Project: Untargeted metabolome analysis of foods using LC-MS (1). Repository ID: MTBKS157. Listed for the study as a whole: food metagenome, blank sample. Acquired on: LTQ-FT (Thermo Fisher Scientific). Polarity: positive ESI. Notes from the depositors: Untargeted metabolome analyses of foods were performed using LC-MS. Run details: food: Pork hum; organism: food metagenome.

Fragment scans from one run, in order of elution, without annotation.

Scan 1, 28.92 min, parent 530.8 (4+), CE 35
431.9 | 50 / 464.6 | 79 / 502.3 | 86 / 506.6 | 1000 / 507.5 | 36 / 712.5 | 48 / 1934.5 | 75 / 1936.9 | 36 / 1958.3 | 58 / 1984.3 | 48

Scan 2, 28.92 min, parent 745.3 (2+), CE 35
482.3 | 163 / 561.3 | 252 / 651.0 | 586 / 679.7 | 322 / 728.5 | 255 / 731.4 | 410 / 846.3 | 199 / 929.6 | 1000 / 930.8 | 238 / 1243.6 | 172

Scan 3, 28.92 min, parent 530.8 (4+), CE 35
432.0 | 40 / 464.7 | 44 / 502.2 | 78 / 506.7 | 1000 / 1880.7 | 128 / 1939.5 | 169 / 1942.2 | 243 / 1947.1 | 188 / 1952.8 | 270 / 1965.9 | 54

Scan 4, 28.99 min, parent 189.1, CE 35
132.1 | 180 / 143.0 | 1000 / 171.0 | 894

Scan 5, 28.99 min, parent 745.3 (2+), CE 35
637.0 | 151 / 651.6 | 314 / 670.5 | 183 / 679.5 | 655 / 715.9 | 225 / 721.9 | 167 / 723.2 | 189 / 727.8 | 397 / 929.5 | 1000 / 1171.5 | 351

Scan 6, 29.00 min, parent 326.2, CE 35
183.1 | 104 / 211.1 | 1000 / 213.0 | 305 / 269.1 | 30 / 310.2 | 21

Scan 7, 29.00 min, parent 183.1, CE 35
128.9 | 126 / 141.9 | 70 / 146.9 | 487 / 164.9 | 1000

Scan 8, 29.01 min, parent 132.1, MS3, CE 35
86.0 | 1000

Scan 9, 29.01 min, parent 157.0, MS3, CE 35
86.0 | 1000 / 128.7 | 43

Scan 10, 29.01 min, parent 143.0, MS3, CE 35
74.9 | 40 / 86.0 | 1000

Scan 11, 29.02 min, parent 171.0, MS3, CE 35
143.0 | 1000

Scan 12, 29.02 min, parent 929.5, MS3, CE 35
249.4 | 285 / 479.5 | 164 / 485.3 | 82 / 722.5 | 236 / 894.5 | 454 / 912.5 | 1000

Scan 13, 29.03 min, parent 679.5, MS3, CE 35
181.2 | 390 / 226.2 | 91 / 279.2 | 764 / 405.5 | 199 / 436.2 | 138 / 437.3 | 61 / 572.5 | 970 / 665.6 | 1000 / 669.0 | 158

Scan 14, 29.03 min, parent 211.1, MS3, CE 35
97.9 | 23 / 125.9 | 168 / 142.9 | 24 / 155.0 | 21 / 167.1 | 33 / 183.0 | 1000

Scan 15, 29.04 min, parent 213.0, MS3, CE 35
69.9 | 358 / 73.4 | 25 / 96.9 | 42 / 116.0 | 1000

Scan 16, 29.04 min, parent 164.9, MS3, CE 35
110.7 | 23 / 128.8 | 584 / 146.9 | 1000

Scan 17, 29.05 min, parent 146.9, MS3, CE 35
68.9 | 1000 / 111.1 | 139 / 129.0 | 276

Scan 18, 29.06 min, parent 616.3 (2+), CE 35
460.7 | 49 / 469.5 | 87 / 518.1 | 59 / 558.3 | 96 / 559.1 | 103 / 567.4 | 1000 / 568.0 | 401 / 599.3 | 57 / 607.5 | 99 / 978.8 | 70

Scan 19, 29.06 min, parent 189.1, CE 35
132.1 | 161 / 143.0 | 959 / 170.9 | 1000

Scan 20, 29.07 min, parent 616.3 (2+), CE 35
469.4 | 43 / 518.5 | 50 / 553.8 | 49 / 558.6 | 72 / 559.4 | 40 / 567.6 | 1000 / 568.5 | 50 / 607.3 | 34 / 978.5 | 27 / 1076.6 | 46

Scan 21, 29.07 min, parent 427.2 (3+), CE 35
169.0 | 36 / 371.4 | 64 / 403.8 | 81 / 418.0 | 29 / 507.9 | 27 / 556.6 | 1000

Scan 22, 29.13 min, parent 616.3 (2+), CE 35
469.3 | 45 / 518.4 | 53 / 548.1 | 34 / 553.8 | 31 / 558.6 | 93 / 567.6 | 1000 / 607.5 | 40 / 978.6 | 23 / 1076.5 | 38 / 1077.5 | 28

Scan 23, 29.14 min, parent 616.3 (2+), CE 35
498.9 | 38 / 518.6 | 48 / 548.3 | 27 / 553.7 | 60 / 558.7 | 108 / 567.6 | 1000 / 568.5 | 65 / 607.5 | 81 / 978.5 | 32 / 1076.7 | 36

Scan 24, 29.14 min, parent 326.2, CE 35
183.1 | 150 / 211.0 | 1000 / 213.2 | 361

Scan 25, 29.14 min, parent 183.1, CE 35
128.9 | 135 / 141.9 | 60 / 146.9 | 473 / 164.9 | 1000

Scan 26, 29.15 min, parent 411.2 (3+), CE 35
268.7 | 33 / 277.8 | 72 / 372.6 | 29 / 378.5 | 1000 / 469.4 | 127 / 518.1 | 240 / 518.9 | 28 / 525.1 | 32 / 567.1 | 495 / 568.1 | 28

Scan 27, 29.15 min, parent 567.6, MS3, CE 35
412.5 | 85 / 449.4 | 97 / 469.8 | 194 / 489.8 | 47 / 498.8 | 346 / 499.5 | 83 / 503.7 | 69 / 517.9 | 1000 / 550.0 | 47 / 558.7 | 560

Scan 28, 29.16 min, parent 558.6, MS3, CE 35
196.3 | 87 / 293.3 | 364 / 424.7 | 270 / 449.3 | 178 / 490.2 | 1000 / 491.0 | 100 / 508.9 | 505 / 509.5 | 620 / 524.0 | 96 / 549.8 | 188

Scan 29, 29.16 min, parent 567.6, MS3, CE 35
413.0 | 112 / 432.0 | 56 / 449.7 | 106 / 469.4 | 87 / 498.9 | 528 / 517.9 | 1000 / 518.6 | 284 / 549.9 | 160 / 558.6 | 318 / 560.2 | 107

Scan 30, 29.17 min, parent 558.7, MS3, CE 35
544.9 | 228 / 549.5 | 1000

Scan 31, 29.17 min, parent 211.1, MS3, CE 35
125.9 | 54 / 183.0 | 1000

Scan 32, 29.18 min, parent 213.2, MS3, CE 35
116.0 | 1000

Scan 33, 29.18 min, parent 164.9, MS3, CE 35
128.9 | 636 / 144.4 | 37 / 146.3 | 82 / 147.0 | 1000

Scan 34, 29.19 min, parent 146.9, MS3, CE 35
52.3 | 73 / 55.2 | 73 / 68.8 | 713 / 111.0 | 118 / 128.9 | 1000

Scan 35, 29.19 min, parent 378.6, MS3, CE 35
130.9 | 65 / 141.9 | 35 / 268.6 | 277 / 278.4 | 286 / 333.5 | 68 / 345.5 | 1000 / 346.3 | 100 / 370.2 | 23 / 372.7 | 139

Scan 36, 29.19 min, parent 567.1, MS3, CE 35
165.9 | 29 / 352.1 | 41 / 412.3 | 59 / 469.5 | 165 / 481.4 | 29 / 499.8 | 35 / 509.7 | 131 / 517.9 | 1000 / 543.9 | 27 / 558.1 | 149

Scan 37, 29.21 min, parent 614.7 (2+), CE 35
556.7 | 80 / 558.5 | 116 / 567.6 | 1000 / 568.8 | 62 / 580.5 | 83 / 597.9 | 74 / 670.6 | 56 / 830.6 | 64 / 921.4 | 94 / 1076.6 | 63

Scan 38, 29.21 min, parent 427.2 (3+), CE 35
169.0 | 40 / 371.3 | 149 / 403.9 | 51 / 418.0 | 30 / 508.1 | 69 / 556.6 | 1000

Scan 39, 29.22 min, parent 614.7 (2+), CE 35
469.6 | 42 / 518.4 | 123 / 548.7 | 39 / 555.6 | 52 / 558.7 | 77 / 567.4 | 1000 / 568.2 | 419 / 599.0 | 52 / 607.8 | 136 / 1076.3 | 63

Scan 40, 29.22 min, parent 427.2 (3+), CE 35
310.7 | 26 / 371.4 | 76 / 372.5 | 22 / 403.8 | 103 / 418.7 | 23 / 421.2 | 21 / 508.1 | 45 / 556.5 | 1000 / 557.5 | 154 / 588.9 | 22

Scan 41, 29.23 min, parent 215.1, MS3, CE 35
83.8 | 87 / 132.3 | 23 / 141.1 | 114 / 169.2 | 178 / 172.0 | 138 / 187.0 | 1000 / 197.2 | 208 / 198.1 | 27

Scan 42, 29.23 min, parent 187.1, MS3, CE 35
85.9 | 120 / 86.9 | 32 / 98.1 | 44 / 100.9 | 546 / 126.3 | 30 / 142.0 | 102 / 143.1 | 1000 / 151.9 | 79 / 168.2 | 54 / 169.1 | 81

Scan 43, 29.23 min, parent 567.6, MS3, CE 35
488.2 | 182 / 490.4 | 124 / 499.0 | 362 / 504.6 | 178 / 509.6 | 176 / 517.8 | 1000 / 518.5 | 332 / 553.3 | 440 / 558.5 | 546 / 559.1 | 442

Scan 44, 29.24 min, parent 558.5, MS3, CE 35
509.1 | 1000 / 544.6 | 698

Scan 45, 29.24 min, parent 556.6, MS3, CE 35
164.2 | 90 / 395.3 | 150 / 459.4 | 273 / 478.9 | 203 / 492.4 | 114 / 507.8 | 1000 / 509.1 | 399 / 533.2 | 251 / 547.5 | 842 / 548.4 | 126

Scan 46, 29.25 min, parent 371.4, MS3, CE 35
125.8 | 296 / 339.6 | 1000 / 354.4 | 187 / 365.2 | 539

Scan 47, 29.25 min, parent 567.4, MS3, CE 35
498.9 | 83 / 499.8 | 65 / 517.9 | 1000 / 518.5 | 227 / 528.9 | 227 / 537.0 | 91 / 545.6 | 93 / 550.0 | 72 / 553.3 | 310 / 558.8 | 502

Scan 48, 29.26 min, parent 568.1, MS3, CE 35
311.3 | 103 / 469.3 | 274 / 470.1 | 234 / 499.0 | 101 / 504.3 | 102 / 518.1 | 1000 / 519.0 | 204 / 553.6 | 481 / 558.8 | 371 / 559.5 | 221

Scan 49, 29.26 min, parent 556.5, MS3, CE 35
255.0 | 201 / 459.3 | 444 / 460.0 | 314 / 478.8 | 140 / 487.9 | 98 / 507.8 | 1000 / 508.5 | 946 / 521.3 | 86 / 533.5 | 98 / 547.5 | 375

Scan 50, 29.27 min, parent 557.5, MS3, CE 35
459.7 | 659 / 460.3 | 198 / 479.3 | 224 / 493.4 | 61 / 499.4 | 118 / 508.4 | 1000 / 521.3 | 63 / 525.0 | 106 / 548.1 | 527 / 554.2 | 57

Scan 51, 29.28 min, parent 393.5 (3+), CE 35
357.9 | 58 / 372.3 | 58 / 375.8 | 183 / 381.8 | 1000 / 384.3 | 32 / 385.2 | 38 / 402.3 | 127 / 467.1 | 35 / 507.4 | 231 / 572.5 | 59

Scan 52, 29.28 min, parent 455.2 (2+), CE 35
388.8 | 234 / 397.7 | 97 / 402.8 | 1000 / 437.3 | 128 / 445.2 | 110 / 446.2 | 155 / 446.8 | 145 / 608.3 | 128 / 705.5 | 82 / 706.4 | 77

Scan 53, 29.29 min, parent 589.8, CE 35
475.9 | 321 / 476.5 | 141 / 516.2 | 151 / 525.5 | 206 / 546.9 | 116 / 554.7 | 149 / 567.6 | 173 / 578.6 | 111 / 580.8 | 969 / 581.4 | 1000

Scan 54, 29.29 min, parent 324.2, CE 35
212.1 | 29 / 268.2 | 1000

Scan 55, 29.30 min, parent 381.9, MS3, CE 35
120.0 | 134 / 186.1 | 187 / 283.2 | 141 / 297.3 | 200 / 312.0 | 210 / 315.4 | 146 / 358.0 | 1000 / 359.0 | 146 / 366.8 | 271 / 370.9 | 179

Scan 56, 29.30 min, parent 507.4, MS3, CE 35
350.4 | 259 / 393.9 | 1000 / 394.5 | 302 / 402.9 | 750 / 417.8 | 385 / 444.8 | 264 / 450.4 | 433 / 476.2 | 297 / 495.1 | 455 / 498.9 | 859

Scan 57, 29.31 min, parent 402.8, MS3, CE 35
302.1 | 94 / 303.2 | 133 / 336.7 | 299 / 345.4 | 132 / 350.1 | 76 / 353.5 | 531 / 388.9 | 1000 / 389.5 | 450 / 390.3 | 87 / 394.2 | 466

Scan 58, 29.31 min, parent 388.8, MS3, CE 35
198.4 | 183 / 238.0 | 835 / 304.7 | 468 / 322.8 | 301 / 331.4 | 367 / 339.7 | 1000 / 353.3 | 947 / 353.9 | 426 / 356.0 | 273 / 380.2 | 801

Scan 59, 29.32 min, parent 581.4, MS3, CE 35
213.9 | 508 / 222.5 | 193 / 262.2 | 615 / 333.3 | 260 / 450.3 | 543 / 475.8 | 774 / 489.4 | 674 / 508.1 | 571 / 537.5 | 191 / 572.4 | 1000

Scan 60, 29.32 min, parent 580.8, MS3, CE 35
394.0 | 567 / 402.3 | 868 / 458.4 | 336 / 459.5 | 568 / 476.0 | 318 / 484.9 | 438 / 489.5 | 1000 / 507.9 | 887 / 517.1 | 309 / 571.8 | 884

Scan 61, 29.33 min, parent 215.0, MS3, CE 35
125.8 | 22 / 130.8 | 20 / 132.0 | 104 / 169.1 | 37 / 187.1 | 1000 / 197.1 | 40

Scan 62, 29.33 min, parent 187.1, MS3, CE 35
83.1 | 20 / 86.1 | 124 / 87.0 | 91 / 101.0 | 468 / 126.4 | 57 / 141.7 | 93 / 142.9 | 1000 / 168.8 | 81

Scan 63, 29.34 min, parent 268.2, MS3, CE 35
184.0 | 30 / 212.1 | 1000 / 252.2 | 162

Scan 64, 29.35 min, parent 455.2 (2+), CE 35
345.5 | 48 / 388.8 | 267 / 389.4 | 63 / 397.9 | 184 / 402.9 | 1000 / 437.3 | 158 / 446.5 | 250 / 608.4 | 72 / 705.3 | 86 / 804.4 | 40

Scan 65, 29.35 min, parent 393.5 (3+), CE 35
332.4 | 74 / 372.5 | 177 / 375.9 | 44 / 378.3 | 83 / 381.8 | 1000 / 402.6 | 142 / 466.8 | 45 / 476.0 | 73 / 507.5 | 258 / 573.1 | 49

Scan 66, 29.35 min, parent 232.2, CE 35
84.9 | 311 / 143.9 | 22 / 173.0 | 1000 / 186.2 | 29

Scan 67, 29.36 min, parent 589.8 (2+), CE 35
373.9 | 246 / 476.1 | 514 / 498.9 | 253 / 525.6 | 377 / 539.4 | 312 / 581.1 | 1000 / 701.1 | 309 / 707.3 | 707 / 707.9 | 323 / 803.6 | 367

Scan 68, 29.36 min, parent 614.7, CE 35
435.8 | 636 / 494.0 | 476 / 500.0 | 871 / 576.6 | 619 / 577.4 | 1000 / 581.5 | 647 / 596.4 | 420 / 602.2 | 750 / 603.3 | 405 / 604.9 | 521

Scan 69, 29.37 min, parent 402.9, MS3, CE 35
275.2 | 244 / 284.2 | 210 / 292.4 | 158 / 345.1 | 345 / 353.6 | 267 / 380.7 | 165 / 388.8 | 411 / 389.5 | 149 / 394.0 | 1000 / 394.8 | 380

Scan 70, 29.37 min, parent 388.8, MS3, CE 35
267.9 | 231 / 274.3 | 713 / 275.1 | 278 / 283.9 | 391 / 331.3 | 696 / 353.3 | 1000 / 356.4 | 331 / 362.3 | 417 / 371.3 | 230 / 379.9 | 880

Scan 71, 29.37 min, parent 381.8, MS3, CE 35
281.2 | 202 / 303.4 | 433 / 311.7 | 844 / 329.8 | 311 / 343.2 | 219 / 352.7 | 388 / 357.9 | 895 / 372.7 | 1000 / 375.2 | 236 / 376.2 | 116

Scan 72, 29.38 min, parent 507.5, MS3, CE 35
211.1 | 117 / 402.5 | 1000 / 415.1 | 116 / 450.5 | 253 / 454.6 | 35 / 499.0 | 522

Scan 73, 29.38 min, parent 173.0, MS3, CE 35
84.9 | 1000 / 154.2 | 37 / 154.9 | 118

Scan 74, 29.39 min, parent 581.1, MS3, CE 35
333.2 | 363 / 373.8 | 525 / 394.1 | 393 / 415.8 | 313 / 476.1 | 1000 / 522.8 | 278 / 560.5 | 799 / 566.4 | 405 / 571.5 | 591 / 572.4 | 294

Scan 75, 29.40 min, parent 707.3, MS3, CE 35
665.6 | 429 / 695.3 | 1000

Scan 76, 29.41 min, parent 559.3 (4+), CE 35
582.9 | 222 / 620.7 | 260 / 701.7 | 246 / 702.4 | 267 / 1935.4 | 854 / 1966.7 | 272 / 1969.1 | 264 / 1972.0 | 905 / 1993.3 | 1000 / 1999.5 | 778

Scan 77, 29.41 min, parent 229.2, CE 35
85.9 | 36 / 115.9 | 1000 / 183.1 | 46 / 211.0 | 56

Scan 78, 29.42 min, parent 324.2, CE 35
268.2 | 1000 / 315.3 | 25

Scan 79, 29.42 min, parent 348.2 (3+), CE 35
143.0 | 29 / 171.0 | 78 / 216.9 | 43 / 330.2 | 63 / 339.9 | 20 / 428.1 | 134 / 437.0 | 1000 / 440.2 | 54 / 486.5 | 81

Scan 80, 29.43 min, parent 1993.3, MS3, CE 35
1929.3 | 296 / 1938.2 | 293 / 1942.1 | 499 / 1949.5 | 402 / 1951.0 | 302 / 1974.4 | 1000 / 1975.4 | 178 / 1978.2 | 710 / 1989.3 | 642 / 1991.1 | 275

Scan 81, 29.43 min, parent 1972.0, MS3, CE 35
1820.1 | 184 / 1862.0 | 298 / 1931.3 | 168 / 1935.8 | 733 / 1944.3 | 413 / 1952.6 | 306 / 1954.2 | 321 / 1962.4 | 354 / 1967.0 | 586 / 1969.3 | 1000

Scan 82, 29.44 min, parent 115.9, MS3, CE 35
69.9 | 1000

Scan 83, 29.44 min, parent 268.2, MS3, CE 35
212.0 | 1000 / 224.1 | 25 / 252.1 | 97

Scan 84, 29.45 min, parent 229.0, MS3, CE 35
182.9 | 260 / 187.0 | 41 / 201.2 | 302 / 210.9 | 1000 / 212.1 | 886

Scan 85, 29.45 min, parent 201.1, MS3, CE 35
86.1 | 198 / 138.2 | 152 / 141.0 | 563 / 145.0 | 37 / 156.0 | 77 / 182.5 | 142 / 183.2 | 1000 / 184.1 | 282

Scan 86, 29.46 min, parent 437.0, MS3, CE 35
353.2 | 22 / 371.4 | 26 / 389.3 | 39 / 404.7 | 28 / 410.8 | 25 / 419.6 | 31 / 428.0 | 1000

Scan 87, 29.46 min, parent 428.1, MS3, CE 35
240.4 | 202 / 244.3 | 107 / 261.1 | 174 / 322.6 | 325 / 324.6 | 538 / 349.3 | 133 / 351.2 | 231 / 389.4 | 598 / 419.3 | 1000 / 419.9 | 256

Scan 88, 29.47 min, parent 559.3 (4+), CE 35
583.1 | 322 / 701.6 | 1000 / 1882.2 | 543 / 1915.8 | 365 / 1960.7 | 409 / 1971.5 | 324 / 1972.1 | 851 / 1977.7 | 939 / 1989.1 | 456 / 1994.8 | 385

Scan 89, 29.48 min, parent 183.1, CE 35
128.9 | 125 / 141.3 | 23 / 141.9 | 63 / 146.9 | 491 / 165.0 | 1000

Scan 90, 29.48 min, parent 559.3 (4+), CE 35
582.9 | 224 / 701.7 | 493 / 702.3 | 263 / 1892.5 | 238 / 1937.9 | 527 / 1946.2 | 320 / 1954.2 | 292 / 1961.8 | 265 / 1982.4 | 753 / 1995.2 | 1000

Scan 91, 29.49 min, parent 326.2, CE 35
183.1 | 76 / 211.0 | 1000 / 213.2 | 364 / 308.9 | 22 / 315.0 | 34

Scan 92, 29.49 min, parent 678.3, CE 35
418.3 | 179 / 495.3 | 138 / 513.3 | 1000 / 531.2 | 852 / 533.8 | 65 / 621.2 | 124 / 660.2 | 124 / 661.5 | 148 / 663.6 | 58 / 668.9 | 89

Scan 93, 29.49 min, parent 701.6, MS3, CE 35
630.6 | 299 / 637.9 | 486 / 647.1 | 354 / 658.5 | 1000 / 659.2 | 344 / 663.9 | 966 / 681.2 | 478 / 689.9 | 393 / 692.4 | 410 / 693.1 | 353

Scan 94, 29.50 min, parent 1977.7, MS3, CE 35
1806.4 | 233 / 1841.3 | 664 / 1905.5 | 240 / 1914.2 | 607 / 1931.0 | 360 / 1939.9 | 204 / 1962.1 | 1000 / 1963.9 | 409 / 1968.2 | 798 / 1975.9 | 300

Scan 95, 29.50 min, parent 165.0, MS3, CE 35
129.0 | 62 / 147.0 | 1000

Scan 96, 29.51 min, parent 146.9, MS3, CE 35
60.7 | 178 / 68.8 | 1000 / 83.0 | 267 / 100.7 | 113 / 128.9 | 906

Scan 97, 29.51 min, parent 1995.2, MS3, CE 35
1875.7 | 261 / 1916.9 | 217 / 1952.0 | 509 / 1972.0 | 443 / 1973.2 | 233 / 1978.1 | 350 / 1982.7 | 227 / 1990.0 | 545 / 1992.6 | 454 / 1993.5 | 1000

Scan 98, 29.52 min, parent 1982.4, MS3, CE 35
1880.6 | 322 / 1904.2 | 240 / 1928.7 | 343 / 1936.1 | 1000 / 1952.8 | 376 / 1964.7 | 384 / 1965.6 | 287 / 1971.4 | 748 / 1972.6 | 917 / 1976.5 | 541

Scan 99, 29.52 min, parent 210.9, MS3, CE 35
125.7 | 81 / 150.0 | 30 / 183.1 | 1000

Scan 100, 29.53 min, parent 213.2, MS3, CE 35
70.1 | 90 / 116.1 | 1000
